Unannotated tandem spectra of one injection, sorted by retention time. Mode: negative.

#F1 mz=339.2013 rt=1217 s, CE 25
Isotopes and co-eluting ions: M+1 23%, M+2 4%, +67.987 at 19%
INTENSE (30-100%): 339.201
FAINT (0-10%): 102.956	203.936	119.946	216.182	129.974	126.904	271.228	112.985	92.927	84.951	76.971

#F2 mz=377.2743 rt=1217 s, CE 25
INTENSE (30-100%): 104.953
MODERATE (10-30%): 112.985	301.906	240.930
FAINT (0-10%): 174.002	172.941	160.073	157.012

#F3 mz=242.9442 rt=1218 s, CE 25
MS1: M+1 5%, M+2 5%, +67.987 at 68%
INTENSE (30-100%): 174.956
MODERATE (10-30%): 146.961
FAINT (0-10%): 122.894	214.036	92.927

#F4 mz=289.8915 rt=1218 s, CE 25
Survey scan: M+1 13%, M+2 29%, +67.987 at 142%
INTENSE (30-100%): 177.913	221.904	213.940
MODERATE (10-30%): 138.871	286.920	115.920

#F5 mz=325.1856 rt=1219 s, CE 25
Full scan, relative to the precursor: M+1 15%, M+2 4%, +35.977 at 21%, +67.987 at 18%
INTENSE (30-100%): 325.185
FAINT (0-10%): 104.953	121.943	265.150	102.956	112.985	119.946	189.008	144.905	92.926	187.902	129.975	116.909

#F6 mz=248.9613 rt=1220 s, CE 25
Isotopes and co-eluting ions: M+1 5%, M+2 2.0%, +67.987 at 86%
INTENSE (30-100%): 112.985

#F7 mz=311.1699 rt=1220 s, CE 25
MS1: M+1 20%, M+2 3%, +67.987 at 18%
INTENSE (30-100%): 311.170
MODERATE (10-30%): 174.956
FAINT (0-10%): 92.927	146.961	102.956	242.942	217.164	222.850

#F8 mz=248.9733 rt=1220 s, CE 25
INTENSE (30-100%): 112.985	248.974

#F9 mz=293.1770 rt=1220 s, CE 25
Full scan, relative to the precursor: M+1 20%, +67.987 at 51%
INTENSE (30-100%): 236.106	221.155	293.178	157.012	89.024
MODERATE (10-30%): 220.147
FAINT (0-10%): 156.895	92.927	119.946	80.988	140.846	112.985	203.027

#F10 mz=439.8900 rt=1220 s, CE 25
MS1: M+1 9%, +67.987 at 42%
INTENSE (30-100%): 235.927
MODERATE (10-30%): 112.985	214.161	214.140	301.940	119.946	287.924	251.900

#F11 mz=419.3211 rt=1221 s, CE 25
INTENSE (30-100%): 146.983	351.139	146.965	351.253	102.957	367.788

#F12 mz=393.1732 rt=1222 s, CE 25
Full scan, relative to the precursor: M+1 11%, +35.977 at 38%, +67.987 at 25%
INTENSE (30-100%): 325.186
MODERATE (10-30%): 104.953
FAINT (0-10%): 189.008	102.956	121.944	129.975	119.946	305.854	152.886	356.179	110.068	143.899

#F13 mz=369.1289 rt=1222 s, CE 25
INTENSE (30-100%): 311.169	164.926
MODERATE (10-30%): 232.934	174.956	96.921	188.944	112.985	104.953
FAINT (0-10%): 355.352	279.099	319.925	95.108

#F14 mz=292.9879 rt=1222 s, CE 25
INTENSE (30-100%): 236.106	221.154	89.024	157.011
MODERATE (10-30%): 220.147
FAINT (0-10%): 183.844	112.984

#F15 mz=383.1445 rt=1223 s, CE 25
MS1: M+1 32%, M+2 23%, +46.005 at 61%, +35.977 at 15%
INTENSE (30-100%): 325.185
MODERATE (10-30%): 94.924	119.946	102.956	246.985	112.984
FAINT (0-10%): 121.943	155.941	94.934

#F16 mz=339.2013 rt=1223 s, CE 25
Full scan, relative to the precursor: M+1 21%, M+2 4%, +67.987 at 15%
INTENSE (30-100%): 339.201
FAINT (0-10%): 119.946	102.956	203.937	92.928	127.920

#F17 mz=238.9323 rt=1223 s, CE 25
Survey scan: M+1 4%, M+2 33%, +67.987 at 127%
INTENSE (30-100%): 102.956
FAINT (0-10%): 112.985

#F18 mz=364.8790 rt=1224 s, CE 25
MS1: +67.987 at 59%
INTENSE (30-100%): 92.927	102.956	297.153	228.902
MODERATE (10-30%): 170.944
FAINT (0-10%): 301.943

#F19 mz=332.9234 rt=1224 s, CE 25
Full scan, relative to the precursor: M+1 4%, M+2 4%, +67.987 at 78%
INTENSE (30-100%): 112.985
MODERATE (10-30%): 265.150
FAINT (0-10%): 180.973	146.965	94.924

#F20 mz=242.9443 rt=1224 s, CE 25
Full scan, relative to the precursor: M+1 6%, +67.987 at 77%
INTENSE (30-100%): 174.956
MODERATE (10-30%): 146.961
FAINT (0-10%): 122.894	92.927

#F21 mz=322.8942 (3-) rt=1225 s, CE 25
INTENSE (30-100%): 102.956	255.233
MODERATE (10-30%): 265.150	104.953	112.985	254.926	215.168
FAINT (0-10%): 146.966	170.944	186.939	224.079	278.141	104.946	338.863

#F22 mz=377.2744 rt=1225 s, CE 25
INTENSE (30-100%): 104.953
MODERATE (10-30%): 112.985
FAINT (0-10%): 157.012	102.956	223.114	309.176	129.975	240.930	172.941	121.883	90.967

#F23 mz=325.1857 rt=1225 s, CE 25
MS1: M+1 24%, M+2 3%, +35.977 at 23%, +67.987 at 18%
INTENSE (30-100%): 325.185
FAINT (0-10%): 104.953	121.943	189.009	102.956	129.975	119.947	265.149	301.907	207.234	112.984

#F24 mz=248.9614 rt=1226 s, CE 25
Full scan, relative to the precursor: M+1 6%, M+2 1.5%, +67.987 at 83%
INTENSE (30-100%): 112.985

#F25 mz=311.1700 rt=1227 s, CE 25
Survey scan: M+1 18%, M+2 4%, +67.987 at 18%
INTENSE (30-100%): 311.170
MODERATE (10-30%): 174.956
FAINT (0-10%): 92.927	146.961	102.955	101.883

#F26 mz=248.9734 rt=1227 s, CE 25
INTENSE (30-100%): 112.985	248.974

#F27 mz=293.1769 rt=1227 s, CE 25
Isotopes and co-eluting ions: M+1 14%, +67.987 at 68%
INTENSE (30-100%): 236.106	221.155	293.179	89.024	157.011
MODERATE (10-30%): 220.147
FAINT (0-10%): 214.922	92.927	119.946	156.896	112.985	224.992	250.941	241.295

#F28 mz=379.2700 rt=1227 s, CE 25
INTENSE (30-100%): 311.170	174.956
MODERATE (10-30%): 242.945	92.927	102.956
FAINT (0-10%): 75.932

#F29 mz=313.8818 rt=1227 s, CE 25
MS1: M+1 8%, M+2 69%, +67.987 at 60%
INTENSE (30-100%): 119.946
MODERATE (10-30%): 92.927
FAINT (0-10%): 177.906	129.976	117.943	106.022

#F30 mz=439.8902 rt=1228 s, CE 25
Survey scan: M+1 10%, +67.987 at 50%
INTENSE (30-100%): 235.927
MODERATE (10-30%): 112.985	214.163	119.946	214.140	301.903	85.111

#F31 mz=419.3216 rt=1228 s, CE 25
INTENSE (30-100%): 146.982	146.966	351.250	313.196	102.956

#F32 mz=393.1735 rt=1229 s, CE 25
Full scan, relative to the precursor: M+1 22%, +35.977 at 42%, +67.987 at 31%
INTENSE (30-100%): 325.186
MODERATE (10-30%): 104.953	102.956	121.944
FAINT (0-10%): 189.009	119.946	218.247	140.106	293.135

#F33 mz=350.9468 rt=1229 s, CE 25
INTENSE (30-100%): 146.982	283.266	146.966	102.956	236.106	157.012
MODERATE (10-30%): 142.946	293.177	112.985	98.956	221.155	333.004	114.951	217.867

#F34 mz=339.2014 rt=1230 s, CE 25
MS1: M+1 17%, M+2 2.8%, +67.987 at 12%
INTENSE (30-100%): 339.201
FAINT (0-10%): 119.946	203.936	112.985	102.956	271.227	158.928	92.927	229.846

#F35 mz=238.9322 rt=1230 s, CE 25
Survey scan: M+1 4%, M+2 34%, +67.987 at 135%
INTENSE (30-100%): 102.956
FAINT (0-10%): 112.985

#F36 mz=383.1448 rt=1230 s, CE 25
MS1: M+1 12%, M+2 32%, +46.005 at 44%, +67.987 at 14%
INTENSE (30-100%): 325.186
MODERATE (10-30%): 213.952	119.946	213.976	94.924	121.944
FAINT (0-10%): 155.931	164.028	232.925

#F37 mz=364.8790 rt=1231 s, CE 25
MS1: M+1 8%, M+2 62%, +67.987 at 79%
INTENSE (30-100%): 92.927	102.956	228.903	297.155
MODERATE (10-30%): 170.944	160.915
FAINT (0-10%): 112.859

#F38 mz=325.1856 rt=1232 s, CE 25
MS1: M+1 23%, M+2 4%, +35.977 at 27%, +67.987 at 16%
INTENSE (30-100%): 325.186
FAINT (0-10%): 104.953	121.943	189.008	265.150	102.956	144.903	129.975	119.946	193.208	80.072	301.902	89.961

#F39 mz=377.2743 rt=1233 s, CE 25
INTENSE (30-100%): 104.953
MODERATE (10-30%): 112.985	172.941	157.012
FAINT (0-10%): 217.860	291.961	333.231	330.040	193.117	114.084	190.085	84.082	79.074

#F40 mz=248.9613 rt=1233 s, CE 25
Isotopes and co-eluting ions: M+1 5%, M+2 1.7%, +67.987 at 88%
INTENSE (30-100%): 112.985

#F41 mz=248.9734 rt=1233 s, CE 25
INTENSE (30-100%): 112.985	248.974

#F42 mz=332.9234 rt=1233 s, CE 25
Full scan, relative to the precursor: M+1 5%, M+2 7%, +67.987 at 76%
INTENSE (30-100%): 112.985
MODERATE (10-30%): 265.149
FAINT (0-10%): 180.972	94.924

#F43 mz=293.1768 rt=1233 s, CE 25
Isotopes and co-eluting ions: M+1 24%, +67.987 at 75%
INTENSE (30-100%): 236.106	221.155	157.012	89.023	293.179
MODERATE (10-30%): 220.148	92.927
FAINT (0-10%): 208.065	112.985	237.158	250.945	153.932	77.887

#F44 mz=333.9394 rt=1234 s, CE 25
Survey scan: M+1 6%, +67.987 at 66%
INTENSE (30-100%): 129.975
FAINT (0-10%): 112.985	197.963	266.153

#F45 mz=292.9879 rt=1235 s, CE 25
INTENSE (30-100%): 236.106	221.155	89.024	157.012
MODERATE (10-30%): 220.147
FAINT (0-10%): 156.895	92.927	96.921	76.077

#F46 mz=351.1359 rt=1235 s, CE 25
INTENSE (30-100%): 146.983	283.264	351.135	146.966	236.106
MODERATE (10-30%): 293.178	102.956	142.946	221.155	157.011	333.004	98.956	114.951	205.122

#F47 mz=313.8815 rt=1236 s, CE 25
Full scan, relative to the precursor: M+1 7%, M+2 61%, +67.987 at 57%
INTENSE (30-100%): 119.946
FAINT (0-10%): 92.927	201.994	253.870	157.949

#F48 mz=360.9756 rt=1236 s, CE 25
INTENSE (30-100%): 157.011	236.106	293.177	221.155
MODERATE (10-30%): 89.024	112.985	92.927	156.896
FAINT (0-10%): 129.032	212.074	215.854

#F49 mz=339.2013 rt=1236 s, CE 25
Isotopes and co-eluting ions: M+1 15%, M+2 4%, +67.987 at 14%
INTENSE (30-100%): 339.201
FAINT (0-10%): 119.946	102.956	112.985	322.084	200.851

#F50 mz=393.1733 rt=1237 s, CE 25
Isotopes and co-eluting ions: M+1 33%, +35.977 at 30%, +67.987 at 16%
INTENSE (30-100%): 325.186
MODERATE (10-30%): 104.953	189.008
FAINT (0-10%): 112.985	121.944	119.946	293.026	274.240	131.894

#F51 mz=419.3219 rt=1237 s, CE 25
INTENSE (30-100%): 146.983	215.018	102.956	146.965	112.985	215.039	351.254	277.927	95.922

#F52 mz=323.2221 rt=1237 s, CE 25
INTENSE (30-100%): 102.956	119.946	255.233
MODERATE (10-30%): 265.148	129.975	104.953	112.985	323.220	186.939
FAINT (0-10%): 170.943

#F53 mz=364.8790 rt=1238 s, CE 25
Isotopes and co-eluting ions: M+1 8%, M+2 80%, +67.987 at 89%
INTENSE (30-100%): 92.927	102.956
MODERATE (10-30%): 228.904	297.155	215.024	160.915	170.945
FAINT (0-10%): 112.985	146.966	79.998

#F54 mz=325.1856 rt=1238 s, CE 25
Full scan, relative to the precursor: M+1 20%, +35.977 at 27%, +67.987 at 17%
INTENSE (30-100%): 325.185
FAINT (0-10%): 104.953	121.943	189.008	265.149	102.956	112.984	129.975	119.946	138.966

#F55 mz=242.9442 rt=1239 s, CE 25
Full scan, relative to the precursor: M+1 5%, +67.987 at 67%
INTENSE (30-100%): 174.956
MODERATE (10-30%): 146.961
FAINT (0-10%): 122.894	213.757

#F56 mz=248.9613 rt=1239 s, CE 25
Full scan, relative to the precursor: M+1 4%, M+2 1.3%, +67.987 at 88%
INTENSE (30-100%): 112.985

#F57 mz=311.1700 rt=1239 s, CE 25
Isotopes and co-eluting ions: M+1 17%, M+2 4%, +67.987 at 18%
INTENSE (30-100%): 311.170
MODERATE (10-30%): 174.956
FAINT (0-10%): 92.927	146.961	102.956	217.162	77.903

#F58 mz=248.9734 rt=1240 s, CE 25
INTENSE (30-100%): 112.985	248.974

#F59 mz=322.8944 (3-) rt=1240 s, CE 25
INTENSE (30-100%): 102.956
MODERATE (10-30%): 255.234	112.985	104.953	265.149	170.944
FAINT (0-10%): 254.926	202.673	920.751	406.715	302.982	270.809	81.274	75.305

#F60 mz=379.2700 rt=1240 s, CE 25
INTENSE (30-100%): 311.170	174.956
MODERATE (10-30%): 92.927
FAINT (0-10%): 242.944	216.125	102.956	354.014	185.992	86.930	313.757

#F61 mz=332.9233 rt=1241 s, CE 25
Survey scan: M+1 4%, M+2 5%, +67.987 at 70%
INTENSE (30-100%): 112.985
MODERATE (10-30%): 265.149
FAINT (0-10%): 180.972

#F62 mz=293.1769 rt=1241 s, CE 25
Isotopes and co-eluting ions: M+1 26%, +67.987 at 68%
INTENSE (30-100%): 236.106	221.155	293.179	157.011	89.024
MODERATE (10-30%): 220.147
FAINT (0-10%): 92.927	208.065	119.946	112.985	96.959	156.895	142.913	123.027

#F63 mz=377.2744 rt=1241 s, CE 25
INTENSE (30-100%): 104.953
MODERATE (10-30%): 112.985	157.012	172.941	102.956
FAINT (0-10%): 240.930	174.001

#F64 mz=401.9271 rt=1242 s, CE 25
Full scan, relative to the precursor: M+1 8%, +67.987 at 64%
INTENSE (30-100%): 129.975
MODERATE (10-30%): 112.985
FAINT (0-10%): 197.964	233.199

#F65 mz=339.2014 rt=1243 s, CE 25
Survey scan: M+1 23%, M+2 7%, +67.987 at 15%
INTENSE (30-100%): 339.201
FAINT (0-10%): 119.946	203.937	102.956	112.986	246.816

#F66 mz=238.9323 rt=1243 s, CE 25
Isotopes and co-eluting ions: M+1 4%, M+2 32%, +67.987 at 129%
INTENSE (30-100%): 102.956
FAINT (0-10%): 112.985

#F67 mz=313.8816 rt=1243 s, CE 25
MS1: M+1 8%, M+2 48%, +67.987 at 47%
INTENSE (30-100%): 119.946
MODERATE (10-30%): 92.927
FAINT (0-10%): 201.994	177.907	84.121	160.808

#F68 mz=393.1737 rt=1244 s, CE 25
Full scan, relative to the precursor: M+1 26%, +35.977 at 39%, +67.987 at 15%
INTENSE (30-100%): 325.185
MODERATE (10-30%): 104.953	214.020	102.956	121.943	189.008
FAINT (0-10%): 144.904	188.894	316.061	92.926	103.947	309.054

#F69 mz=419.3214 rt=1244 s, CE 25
INTENSE (30-100%): 146.983	146.966	118.150	157.012	375.261	305.029

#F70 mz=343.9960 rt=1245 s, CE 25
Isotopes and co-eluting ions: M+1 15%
INTENSE (30-100%): 343.996	300.007	119.946
MODERATE (10-30%): 245.922	230.090

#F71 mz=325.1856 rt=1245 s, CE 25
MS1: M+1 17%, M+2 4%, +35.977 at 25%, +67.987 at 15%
INTENSE (30-100%): 325.186
FAINT (0-10%): 104.953	121.943	214.097	102.956	119.946	112.984	189.008	265.148	276.751	306.857	138.114	227.996	256.943

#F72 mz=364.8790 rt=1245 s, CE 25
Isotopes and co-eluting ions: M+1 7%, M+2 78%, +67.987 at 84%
INTENSE (30-100%): 92.927	102.956	297.154	228.903
MODERATE (10-30%): 160.915	170.944
FAINT (0-10%): 287.759

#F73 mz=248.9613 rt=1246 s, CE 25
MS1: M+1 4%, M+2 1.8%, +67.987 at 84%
INTENSE (30-100%): 112.985

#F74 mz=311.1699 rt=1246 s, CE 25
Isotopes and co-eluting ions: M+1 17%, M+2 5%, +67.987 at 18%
INTENSE (30-100%): 311.170
MODERATE (10-30%): 174.956
FAINT (0-10%): 92.927	146.960	242.944	102.956	217.166

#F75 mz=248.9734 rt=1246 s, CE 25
INTENSE (30-100%): 112.985	248.974

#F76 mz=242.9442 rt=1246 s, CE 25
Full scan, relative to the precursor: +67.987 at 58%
INTENSE (30-100%): 174.956
MODERATE (10-30%): 146.961
FAINT (0-10%): 122.894	214.933

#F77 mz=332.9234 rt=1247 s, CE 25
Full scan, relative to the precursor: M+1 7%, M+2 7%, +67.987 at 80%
INTENSE (30-100%): 112.985
MODERATE (10-30%): 265.148
FAINT (0-10%): 180.973	146.982	216.080	146.965	196.962

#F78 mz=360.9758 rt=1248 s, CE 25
INTENSE (30-100%): 157.011	236.106	293.176	221.155
MODERATE (10-30%): 89.024	112.985
FAINT (0-10%): 224.997	92.927	356.714

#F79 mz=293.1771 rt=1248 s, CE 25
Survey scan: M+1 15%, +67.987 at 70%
INTENSE (30-100%): 236.106	221.155	157.011	293.179	89.024
MODERATE (10-30%): 220.147	92.927
FAINT (0-10%): 236.132	250.944	112.985	168.191	119.947	224.990	157.035

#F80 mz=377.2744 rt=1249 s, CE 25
INTENSE (30-100%): 104.953
MODERATE (10-30%): 112.985	215.160	172.942
FAINT (0-10%): 240.930	157.011	107.994	252.299	152.810

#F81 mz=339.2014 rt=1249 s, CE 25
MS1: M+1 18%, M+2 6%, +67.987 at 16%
INTENSE (30-100%): 339.201
FAINT (0-10%): 119.946	102.956	112.984	301.909	238.918	96.944

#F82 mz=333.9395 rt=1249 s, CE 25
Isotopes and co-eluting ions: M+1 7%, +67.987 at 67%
INTENSE (30-100%): 129.975
FAINT (0-10%): 112.985

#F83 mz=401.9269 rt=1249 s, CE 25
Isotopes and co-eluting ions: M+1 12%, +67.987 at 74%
INTENSE (30-100%): 129.975
FAINT (0-10%): 112.984	197.963	216.238	381.274	302.292	149.108	105.130

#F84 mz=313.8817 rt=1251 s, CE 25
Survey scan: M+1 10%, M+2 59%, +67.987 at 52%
INTENSE (30-100%): 119.946
MODERATE (10-30%): 92.927
FAINT (0-10%): 201.994	296.975	91.945	245.984	170.109	141.001	214.145

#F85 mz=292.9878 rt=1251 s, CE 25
INTENSE (30-100%): 236.106	221.155	157.011	89.024
MODERATE (10-30%): 220.147
FAINT (0-10%): 92.927	156.896	236.132	211.128	96.921	250.942	156.980	161.161	126.892

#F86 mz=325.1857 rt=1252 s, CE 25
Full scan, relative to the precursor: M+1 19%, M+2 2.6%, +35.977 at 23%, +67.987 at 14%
INTENSE (30-100%): 325.186
FAINT (0-10%): 104.953	121.944	189.008	265.149	112.985	144.903	129.975	119.947	168.828	139.112	147.104

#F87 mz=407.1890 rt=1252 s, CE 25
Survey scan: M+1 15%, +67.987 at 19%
INTENSE (30-100%): 339.202
MODERATE (10-30%): 119.946	102.956	202.903	92.927	203.936
FAINT (0-10%): 404.138

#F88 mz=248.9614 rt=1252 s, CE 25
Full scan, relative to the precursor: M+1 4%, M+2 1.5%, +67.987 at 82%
INTENSE (30-100%): 112.985

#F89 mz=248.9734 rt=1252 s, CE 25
INTENSE (30-100%): 112.985	248.974

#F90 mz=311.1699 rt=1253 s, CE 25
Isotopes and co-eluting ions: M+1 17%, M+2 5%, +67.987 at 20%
INTENSE (30-100%): 311.170
MODERATE (10-30%): 174.956
FAINT (0-10%): 92.927	146.960	102.956

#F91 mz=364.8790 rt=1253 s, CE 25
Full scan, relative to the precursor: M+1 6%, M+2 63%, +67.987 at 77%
INTENSE (30-100%): 92.927	102.956
MODERATE (10-30%): 297.153	228.902	160.915
FAINT (0-10%): 170.944	94.924	312.339	112.985	90.931

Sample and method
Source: Homo sapiens
Instrument: ABI Sciex 6600 TripleTOF
Preparation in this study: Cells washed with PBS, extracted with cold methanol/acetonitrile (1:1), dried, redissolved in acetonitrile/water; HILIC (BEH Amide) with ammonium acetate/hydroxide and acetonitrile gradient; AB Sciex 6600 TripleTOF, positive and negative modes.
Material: Cultured cells
Genotype: wild type
Strain: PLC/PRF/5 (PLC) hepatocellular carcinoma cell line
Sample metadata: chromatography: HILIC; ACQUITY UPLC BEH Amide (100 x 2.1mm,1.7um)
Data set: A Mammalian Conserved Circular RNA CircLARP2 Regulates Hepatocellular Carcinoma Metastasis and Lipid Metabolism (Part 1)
